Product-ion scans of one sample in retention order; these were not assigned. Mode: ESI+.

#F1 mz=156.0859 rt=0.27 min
110.0757 100
83.0657 46
93.0490 26
82.0573 18
95.0658 10
81.0511 9
68.0570 3
94.0523 3
111.0610 3

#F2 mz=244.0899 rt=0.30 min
218.9872 100
190.9922 85
162.9977 70
220.9846 41
144.9874 29
191.9934 28
164.9973 28
163.9991 28
126.9772 25
219.9902 23
192.9909 21
112.0551 19
200.9745 19
172.9805 18
154.9724 17
84.0854 17
191.0916 15
116.0741 14
153.0131 14
181.9844 14
108.9669 12
202.9800 11

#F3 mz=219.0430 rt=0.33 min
147.0181 100
119.0235 96
129.0081 74
101.0131 55
162.9972 46
161.0332 32
84.9647 31
131.0222 30
143.0225 28
190.9924 24
137.0338 23
131.0066 22
149.0326 15
121.0207 14
130.0084 14
164.9961 13
149.0186 11
192.9940 11
98.9802 11
113.0136 10
155.0220 10
163.9990 10

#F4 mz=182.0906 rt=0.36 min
91.0595 100
136.0800 77
119.0541 64
123.0486 51
95.0545 39
107.0541 12
105.0497 12
118.0700 8
149.0358 7
131.0241 7
103.0583 6
147.0497 5
92.0625 5
120.0578 5
109.0691 4

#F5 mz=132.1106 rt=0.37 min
86.1026 100
87.1057 11
84.9662 11
84.0863 10
69.0745 9
70.0710 7
73.0713 4

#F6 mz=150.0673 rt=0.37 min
105.0082 100
86.9983 91
123.0181 64
135.0340 63
84.0499 62
128.0244 61
110.0398 48
146.0327 32
100.0293 27
68.9885 23
110.0144 20
61.0177 17
82.0184 15
106.0090 14
134.0501 13
128.0485 13
96.9927 12
118.0398 10
133.0360 8
102.0592 8
85.0533 7
98.9798 7

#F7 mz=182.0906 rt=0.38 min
91.0597 100
136.0804 67
119.0538 61
123.0487 55
95.0545 41
107.0537 18
105.0500 10
118.0696 10
147.0491 7
149.0341 7
131.0232 6
109.0708 5
92.0631 4
77.0455 4
103.0584 4
120.0568 4

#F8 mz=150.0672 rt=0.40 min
135.0342 100
110.0390 69
105.0076 56
86.9982 52
128.0246 25
84.0508 23
123.0183 23
61.0167 21
128.0482 16
146.0332 15
134.0513 15
68.9885 15
96.9930 13
82.0183 12
100.0300 11
85.0887 10
110.0109 10
118.0401 10
109.0554 9
104.0578 9
102.0604 8
107.0385 8

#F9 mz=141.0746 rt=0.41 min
81.0503 100
95.0658 64
121.0438 20
93.0503 20
123.0594 14
141.0718 8
68.0559 7
96.0709 6
139.0563 6
82.0575 5
86.9979 4
94.0519 3

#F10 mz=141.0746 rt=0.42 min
81.0501 100
95.0654 75
93.0493 50
121.0431 29
123.0602 23
96.0678 11
94.0547 8
66.0392 8
82.0541 8
81.0279 7
139.0544 6
110.0509 6
122.0452 5
124.0618 5

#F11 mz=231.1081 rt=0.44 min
196.0650 100
116.0759 76
125.0757 66
70.0705 26
171.0816 19
88.0447 16
150.0600 15
100.0797 13
131.0238 12
229.1581 11
197.0704 10
175.0471 8
149.0350 8
84.0867 8
168.0704 7
151.0517 7
184.0155 7
110.0268 6
84.0502 6
143.0870 5
136.0405 5
114.0592 5

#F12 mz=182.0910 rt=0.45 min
91.0595 100
136.0802 59
119.0538 55
123.0487 46
95.0543 40
107.0543 18
105.0493 12
147.0484 8
118.0698 7
120.0570 6
92.0625 6
109.0698 5
103.0600 4
137.0830 4

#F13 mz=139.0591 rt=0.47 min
137.0501 100
119.0399 61
110.0397 56
93.0497 42
121.0448 21
94.0450 19
95.0648 11
120.0427 8
81.0490 7
120.0226 7
82.0454 6
105.0481 6
92.0302 6
111.0455 5
66.0402 5

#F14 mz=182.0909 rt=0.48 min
91.0594 100
136.0803 76
119.0536 65
123.0488 52
95.0539 46
107.0541 19
105.0497 10
147.0489 8
118.0693 8
137.0842 5
103.0590 4
92.0625 4
109.0693 3

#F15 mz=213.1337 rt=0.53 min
70.0715 100
116.0759 35
84.9655 9
125.0756 6
71.0722 5
110.0766 5
98.0636 4
86.1008 4
109.0812 4
134.0652 4
136.0792 4
161.0310 3

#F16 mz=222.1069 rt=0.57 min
162.0591 100
134.0651 41
144.0473 17
116.0547 15
138.0601 15
144.0693 12
158.0681 12
130.0713 8
164.0406 8
96.0507 7
157.0812 7
126.0593 6
106.0722 5
84.0491 4
69.0395 4
132.0502 4
91.0593 4
154.9438 4
149.0332 4
190.9745 4

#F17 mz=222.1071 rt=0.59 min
162.0594 100
144.0701 26
138.0601 26
144.0484 25
134.0644 22
130.0697 13
96.0499 10
84.0511 10
132.0496 9
116.0528 9
164.0359 8
126.0589 8
157.0822 7
145.0513 7
161.0350 7
158.0623 6
149.0185 5
133.0555 5
163.0615 5
97.0305 5
110.0758 5
106.0707 4

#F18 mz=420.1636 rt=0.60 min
258.0964 100
126.0605 72
144.0701 51
175.1275 42
138.0584 38
147.1138 37
116.0765 37
195.0846 36
173.1333 34
244.0823 33
132.1054 32
186.0767 30
242.0419 29
110.0759 29
217.1202 28
240.0862 28
84.0487 27
226.0709 27
182.0909 25
184.0490 24
152.0627 24
153.0600 24

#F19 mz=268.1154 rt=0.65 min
152.0609 100
136.0666 69
137.0504 22
110.0760 15
135.0339 13
150.0595 12
84.0869 10
137.1122 10
153.0461 8
221.1687 5
153.0680 4
84.0490 4
130.0926 4
155.0190 4
131.0077 3
266.1877 3

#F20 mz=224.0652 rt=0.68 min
162.0591 100
134.0639 24
144.0498 18
116.0542 14
138.0594 10
163.0619 10
164.0401 8
126.0583 6
107.0555 5
106.0684 5
96.0500 4
89.0427 4
84.0509 3

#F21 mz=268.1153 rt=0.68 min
152.0606 100
136.0660 69
110.0762 12
137.0518 10
153.0491 9
110.0407 7
221.1702 7
135.0336 6
84.0848 6
130.0912 5
137.1088 5
128.0514 4
175.0310 3
138.0609 3

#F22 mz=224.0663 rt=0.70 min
162.0593 100
134.0639 27
144.0494 20
116.0542 10
138.0604 9
164.0378 8
163.0609 6
106.0698 6
145.0523 5
84.0847 3
117.0600 3
107.0533 3
98.0657 3
96.0498 3
119.0536 3

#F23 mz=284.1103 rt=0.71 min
152.0607 100
135.0335 12
162.0585 11
153.0459 7
153.0643 5
116.0748 4
150.0831 4
194.0874 4
196.1064 4
84.0844 4
120.0843 4
177.0596 4
136.0768 3

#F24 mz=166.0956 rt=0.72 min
120.0853 100
103.0591 79
105.0496 13
121.0885 8
91.0599 8
93.0751 7
79.0604 6
95.0539 5
104.0620 4
77.0440 4

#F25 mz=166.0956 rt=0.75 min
120.0854 100
103.0592 76
105.0495 12
91.0595 7
121.0886 7
93.0748 6
95.0544 6
104.0626 5
79.0600 5
77.0444 3

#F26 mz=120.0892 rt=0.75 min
103.0592 100
105.0499 49
91.0592 42
95.0539 32
77.0439 28
120.0861 10
93.0762 8
104.0600 7
118.0686 7
106.0503 5
117.0641 5
65.0444 4

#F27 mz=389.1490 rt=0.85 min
120.0860 100
166.0904 61
162.0600 11
121.0871 10
204.0905 9
149.0665 6
167.0929 6
138.0594 6
186.0808 4
107.0548 4
144.0696 4
131.0535 3

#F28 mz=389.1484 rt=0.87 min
120.0856 100
166.0904 75
162.0591 12
121.0884 8
167.0928 6
138.0592 5
144.0682 5
149.0668 4
131.0543 3
103.0590 3

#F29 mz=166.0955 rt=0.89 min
120.0855 100
103.0591 77
105.0497 12
91.0594 7
121.0886 7
93.0750 6
95.0543 6
104.0627 5
79.0598 5
77.0444 5

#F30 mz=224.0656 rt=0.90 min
162.0590 100
134.0642 20
144.0491 19
164.0382 11
116.0535 11
163.0621 5
106.0711 4
120.0863 4

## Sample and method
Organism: Mus musculus
Instrument: impact
Preparation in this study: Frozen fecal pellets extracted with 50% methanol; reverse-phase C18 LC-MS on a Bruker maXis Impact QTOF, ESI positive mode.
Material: feces
Latitude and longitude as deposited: 32.84 N, 117.26 W
Infection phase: pre
Extract: 50% methanol
Time: day 0 post-infection
Method: LC-MS C18 positive ESI, maXis Impact
Treatment: Trypanosoma cruzi infection (CL+Luc)
Health: Chagas disease (infected)
Repository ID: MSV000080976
